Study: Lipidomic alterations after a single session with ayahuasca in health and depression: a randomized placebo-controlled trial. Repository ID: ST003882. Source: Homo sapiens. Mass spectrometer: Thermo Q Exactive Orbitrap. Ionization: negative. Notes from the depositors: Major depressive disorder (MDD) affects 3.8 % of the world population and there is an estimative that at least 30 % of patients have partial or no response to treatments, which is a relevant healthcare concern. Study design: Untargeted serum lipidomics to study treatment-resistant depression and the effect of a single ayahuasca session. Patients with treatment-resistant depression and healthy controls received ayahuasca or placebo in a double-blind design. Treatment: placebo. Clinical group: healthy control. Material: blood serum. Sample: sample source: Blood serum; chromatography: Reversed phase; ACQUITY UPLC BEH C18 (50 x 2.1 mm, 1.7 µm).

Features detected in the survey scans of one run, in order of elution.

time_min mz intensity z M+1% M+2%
8.89 371.2084 1.1e5 - - -
8.90 547.2960 3.9e5 - - -
8.90 445.2672 3.4e5 - - -
8.90 367.3582 3.1e5 - - -
8.91 913.5558 1.9e5 - - -
8.91 425.3642 1.8e5 - - -
8.91 227.1653 1.6e5 - - -
8.91 445.2432 1.5e5 - - -
8.92 621.2619 2.3e5 - - -
8.92 549.2951 2.2e5 - - -
8.92 396.9836 1.8e5 - - -
8.92 364.9854 1.4e5 - - -
8.92 375.2030 1.4e5 - - -
8.92 479.3057 1.4e5 - - -
8.94 508.4810 2.5e5 - - -
8.94 558.3033 1.8e5 - - -
8.94 794.5691 1.5e5 - - -
8.94 116.0799 1.5e5 - - -
8.95 531.2848 4.6e5 - - -
8.95 465.5816 4.5e5 - - -
8.95 621.2984 3.7e5 - - -
8.95 484.2645 3.5e5 - - -
8.95 487.2896 3.3e5 - - -
8.95 415.2330 2.5e5 - - -
8.95 625.2866 2.4e5 - - -
8.95 228.0455 2.3e5 - - -
8.95 199.0976 2.3e5 - - -
8.95 377.0034 2.2e5 - - -
8.95 441.0174 2.1e5 - - -
8.95 331.1398 2.1e5 - - -
8.95 209.9689 2.1e5 - - -
8.95 545.2276 2.0e5 - - -
8.95 345.1554 1.9e5 - - -
8.95 116.5792 1.9e5 - - -
8.95 457.9981 1.9e5 - - -
8.95 264.9462 1.8e5 - - -
8.95 327.2541 1.6e5 - - -
8.96 417.3407 3.3e5 - - -
8.96 676.2922 3.2e5 - - -
8.96 267.2330 1.5e5 - - -
8.97 565.2672 2.3e5 - - -
8.97 301.0106 2.0e5 - - -
8.97 517.3009 2.0e5 - - -
8.97 213.0154 1.3e5 - - -
8.98 693.2470 4.2e5 - - -
8.98 691.5604 3.2e5 - - -
8.98 116.3283 2.7e5 - - -
8.98 629.3005 2.0e5 - - -
8.98 643.3561 1.9e5 - - -
8.98 408.2869 1.9e5 - - -
8.98 366.2707 1.6e5 - - -
8.98 194.9283 1.5e5 - - -
9.00 775.6127 4.6e5 - - -
9.00 299.1496 3.3e5 - - -
9.00 793.5680 2.7e5 - - -
9.00 172.1424 2.4e5 - - -
9.00 257.1030 1.9e5 - - -
9.00 434.8606 1.9e5 - - -
9.00 209.0042 1.5e5 - - -
9.00 158.9889 1.3e5 - - -
9.00 289.1292 1.2e5 - - -
9.01 677.2909 2.5e5 - - -
9.01 887.5648 1.8e5 - - -
9.01 389.1823 1.6e5 - - -
9.01 229.0447 1.2e5 - - -
9.02 603.3061 2.4e5 - - -
9.02 269.0131 1.9e5 - - -
9.02 331.1764 1.3e5 - - -
9.03 217.0147 4.2e5 - - -
9.03 548.3139 3.4e5 - - -
9.03 544.2309 3.3e5 - - -
9.03 476.9855 2.7e5 - - -
9.03 346.1778 1.3e5 - - -
9.04 694.2477 3.1e5 - - -
9.04 588.3064 2.3e5 - - -
9.04 495.3178 1.8e5 - - -
9.04 387.2028 1.8e5 - - -
9.04 243.1601 1.6e5 - - -
9.04 448.2918 1.3e5 - - -
9.06 437.0255 2.5e5 - - -
9.06 256.9459 1.3e5 - - -
9.06 141.0921 1.2e5 - - -
9.07 202.0294 2.9e5 - - -
9.07 156.9440 1.7e5 - - -
9.07 213.0155 1.6e5 - - -
9.07 301.1292 1.4e5 - - -
9.07 794.5687 1.3e5 - - -
9.08 150.0018 2.9e5 - - -
9.08 577.5206 2.1e5 - - -
9.08 446.2607 2.1e5 - - -
9.08 563.2833 1.8e5 - - -
9.09 604.2520 4.7e5 - - -
9.09 697.3269 4.1e5 - - -
9.09 414.8866 2.2e5 - - -
9.09 855.5918 2.2e5 - - -
9.09 283.1916 1.7e5 - - -
9.09 496.3403 1.6e5 - - -
9.09 425.3642 1.6e5 - - -
9.09 541.3454 1.6e5 - - -
9.09 176.9810 1.3e5 - - -
9.10 548.2973 4.2e5 - - -
9.10 465.0481 3.9e5 - - -
9.10 637.3052 2.9e5 - - -
9.10 582.3773 2.3e5 - - -
9.10 681.3020 2.2e5 - - -
9.10 336.9645 2.1e5 - - -
9.10 621.2078 1.9e5 - - -
9.10 239.1288 1.8e5 - - -
9.10 215.1288 1.8e5 - - -
9.10 407.2936 1.4e5 - - -
9.10 225.1134 1.2e5 - - -
9.12 602.3098 4.7e5 - - -
9.12 547.2958 4.0e5 - - -
9.12 522.2385 2.0e5 - - -
9.12 407.1868 1.6e5 - - -
9.12 361.1868 1.5e5 - - -
9.12 280.9745 1.5e5 - - -
9.12 149.0095 1.4e5 - - -
9.12 186.1134 1.2e5 - - -
9.12 112.0016 1.1e5 - - -
9.13 137.0275 4.6e5 - - -
9.13 217.0882 1.9e5 - - -
9.13 285.2072 1.8e5 - - -
9.13 387.3299 1.7e5 - - -
9.13 457.9982 1.4e5 - - -
9.14 698.3285 3.1e5 - - -
9.14 431.2276 2.5e5 - - -
9.14 693.3015 2.5e5 - - -
9.14 776.6144 2.3e5 - - -
9.14 717.4622 2.3e5 - - -
9.14 686.5681 2.0e5 - - -
9.14 371.1707 1.9e5 - - -
9.14 201.0769 1.9e5 - - -
9.14 359.2078 1.8e5 - - -
9.14 581.5155 1.7e5 - - -
9.14 495.3180 1.6e5 - - -
9.14 285.1348 1.5e5 - - -
9.14 371.2077 1.4e5 - - -
9.14 255.1238 1.3e5 - - -
9.14 227.1290 1.2e5 - - -
9.15 616.2716 2.9e5 - - -
9.15 377.0037 2.3e5 - - -
9.15 300.2625 1.8e5 - - -
9.15 803.2625 1.7e5 - - -
9.15 158.9889 1.3e5 - - -
9.15 457.2814 1.3e5 - - -
9.15 197.3093 1.2e5 - - -
9.16 255.9488 2.1e5 - - -
9.16 279.0390 1.5e5 - - -
9.16 461.2401 1.5e5 - - -
9.16 343.1758 1.3e5 - - -
9.16 276.9316 1.3e5 - - -
9.16 385.2235 1.2e5 - - -
9.18 579.5349 2.1e5 - - -
9.18 341.1963 1.8e5 - - -
9.18 364.9855 1.7e5 - - -
9.18 293.8913 1.3e5 - - -
9.19 597.2180 2.0e5 - - -
9.19 486.3102 1.4e5 - - -
9.20 229.1444 1.8e5 - - -
9.20 408.2870 1.3e5 - - -
9.20 156.0050 1.3e5 - - -
9.20 127.0400 1.2e5 - - -
9.21 141.0111 2.9e5 - - -
9.21 331.1762 1.7e5 - - -
9.21 148.9700 1.7e5 - - -
9.22 787.5969 2.4e5 - - -
9.22 248.0799 2.0e5 - - -
9.22 196.9942 1.7e5 - - -
9.22 257.1398 1.7e5 - - -
9.22 162.0195 1.5e5 - - -
9.22 481.3237 1.2e5 - - -
9.24 391.3158 1.9e5 - - -
9.24 479.3051 1.7e5 - - -
9.24 475.2539 1.6e5 - - -
9.24 116.9285 1.5e5 - - -
9.24 428.9154 1.5e5 - - -
9.24 122.0328 1.5e5 - - -
9.24 336.9098 1.4e5 - - -
9.25 137.0271 3.8e5 - - -
9.25 391.3056 2.1e5 - - -
9.25 375.1663 1.8e5 - - -
9.25 294.1791 1.7e5 - - -
9.25 271.2280 1.6e5 - - -
9.25 840.5762 1.5e5 - - -
9.25 173.0818 1.4e5 - - -
9.25 257.2395 1.3e5 - - -
9.25 425.3643 9.4e4 - - -
9.26 641.2613 2.9e5 - - -
9.26 234.1579 1.9e5 - - -
9.26 216.9886 1.9e5 - - -
9.26 331.1399 1.8e5 - - -
9.26 532.2873 1.6e5 - - -
9.27 863.5640 1.5e5 - - -
9.27 630.3418 1.4e5 - - -
9.27 149.0094 1.3e5 - - -
9.27 299.1864 1.3e5 - - -
9.27 301.9804 1.0e5 - - -
9.28 588.3063 1.8e5 - - -
9.28 619.3250 1.3e5 - - -
